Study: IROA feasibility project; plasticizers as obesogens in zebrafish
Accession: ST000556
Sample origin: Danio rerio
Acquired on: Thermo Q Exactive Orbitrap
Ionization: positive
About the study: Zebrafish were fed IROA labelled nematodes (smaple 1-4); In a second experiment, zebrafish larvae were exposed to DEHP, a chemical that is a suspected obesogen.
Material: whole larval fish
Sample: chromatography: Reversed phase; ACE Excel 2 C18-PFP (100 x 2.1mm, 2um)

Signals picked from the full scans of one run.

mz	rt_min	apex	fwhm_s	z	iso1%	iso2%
151.072	0.06	1.8e5	1	-	-	-
125.082	0.06	1.7e5	1	-	-	-
86.035	0.06	9.1e4	1	-	-	-
103.955	0.06	3.4e5	1	-	-	-
136.062	0.06	1.7e5	1	-	-	-
138.041	0.06	1.5e5	1	-	-	-
121.966	0.06	1.3e5	1	-	-	-
146.515	0.06	1.1e5	1	-	-	-
786.598	0.06	2.2e5	1	-	-	-
155.974	0.06	2.0e5	1	-	-	-
338.341	0.06	1.9e5	1	-	-	-
85.076	0.06	1.6e5	1	-	-	-
165.090	0.06	1.5e5	1	-	-	-
119.517	0.06	1.4e5	1	-	-	-
209.946	0.06	1.2e5	1	-	-	-
86.006	0.06	1.0e5	1	-	-	-
199.998	0.06	1.0e5	1	-	-	-
160.971	0.06	9.2e4	1	-	-	-
125.071	0.06	1.7e5	1	-	-	-
143.081	0.06	1.7e5	1	-	-	-
165.113	0.06	1.2e5	1	-	-	-
232.967	0.06	7.3e4	1	-	-	-
177.980	0.06	5.3e4	1	-	-	-
91.008	0.07	3.9e5	1	-	-	-
91.005	0.07	3.8e5	1	-	-	-
92.503	0.07	2.8e5	1	-	-	-
113.518	0.07	2.6e5	1	-	-	-
205.017	0.07	2.4e5	1	-	-	-
132.531	0.07	2.3e5	1	-	-	-
115.086	0.07	2.2e5	2	-	-	-
70.991	0.07	2.1e5	1	-	-	-
119.523	0.07	1.8e5	1	-	-	-
104.512	0.07	1.6e5	1	-	-	-
330.916	0.07	1.0e5	1	-	-	-
228.007	0.07	9.4e4	1	-	-	-
190.978	0.07	8.5e4	1	-	-	-
300.920	0.07	3.9e5	1	-	-	-
96.961	0.07	3.8e5	1	-	-	-
259.893	0.07	3.7e5	1	-	-	-
271.916	0.07	3.7e5	1	-	-	-
185.982	0.07	3.7e5	1	-	-	-
157.973	0.07	3.6e5	1	-	-	-
305.898	0.07	3.6e5	1	-	-	-
145.972	0.07	3.1e5	1	-	-	-
79.996	0.07	2.9e5	1	-	-	-
226.012	0.07	2.6e5	1	-	-	-
136.468	0.07	2.6e5	1	-	-	-
193.929	0.07	2.5e5	1	-	-	-
114.964	0.07	2.5e5	1	-	-	-
234.956	0.07	2.4e5	1	-	-	-
138.495	0.07	2.2e5	1	-	-	-
142.991	0.07	2.1e5	1	-	-	-
201.990	0.07	2.0e5	1	-	-	-
72.081	0.07	2.0e5	1	-	-	-
96.515	0.07	2.0e5	1	-	-	-
117.959	0.07	1.8e5	1	-	-	-
130.533	0.07	1.7e5	1	-	-	-
108.015	0.07	1.7e5	1	-	-	-
87.506	0.07	1.7e5	1	-	-	-
88.004	0.07	1.6e5	2	-	-	-
116.107	0.07	1.3e5	1	-	-	-
78.498	0.07	1.1e5	1	-	-	-
96.972	0.07	9.1e4	1	-	-	-
130.086	0.07	9.0e4	1	-	-	-
135.969	0.07	8.5e4	2	-	-	-
115.024	0.07	7.6e4	1	-	-	-
171.006	0.07	6.8e4	1	-	-	-
196.017	0.07	6.3e4	1	-	-	-
137.998	0.07	6.2e4	1	-	-	-
302.918	0.07	6.1e4	1	-	-	-
152.478	0.07	5.7e4	2	-	-	-
95.973	0.07	5.0e4	1	-	-	-
130.522	0.07	3.4e5	1	-	-	-
149.988	0.07	2.0e5	1	-	-	-
143.039	0.07	1.7e5	8	-	-	-
164.994	0.07	9.6e4	10	-	-	-
160.964	0.07	9.6e4	2	-	-	-
156.101	0.07	5.9e4	1	-	-	-
119.013	0.08	3.7e5	2	-	-	-
169.998	0.08	1.2e5	3	-	-	-
116.524	0.08	1.0e5	1	-	-	-
129.066	0.08	8.5e4	9	-	-	-
125.530	0.08	6.4e4	2	-	-	-
119.514	0.08	4.5e4	2	-	-	-
126.972	0.08	1.4e5	3	-	-	-
167.998	0.08	1.3e5	2	-	-	-
226.974	0.08	8.6e4	3	-	-	-
75.055	0.08	8.4e4	7	-	-	-
128.950	0.08	7.3e4	20	-	-	-
173.988	0.08	5.9e4	2	-	-	-
119.089	0.08	5.2e4	32	-	-	-
117.934	0.08	5.2e4	11	-	-	-
162.002	0.08	4.5e4	9	-	-	-
195.993	0.09	1.4e5	4	-	-	-
134.045	0.09	1.0e5	30	-	-	-
125.964	0.09	5.3e4	3	-	-	-
184.485	0.09	4.5e4	4	-	-	-
165.982	0.09	4.8e4	6	-	-	-
99.055	0.10	1.2e5	34	-	-	-
79.006	0.10	4.6e4	8	-	-	-
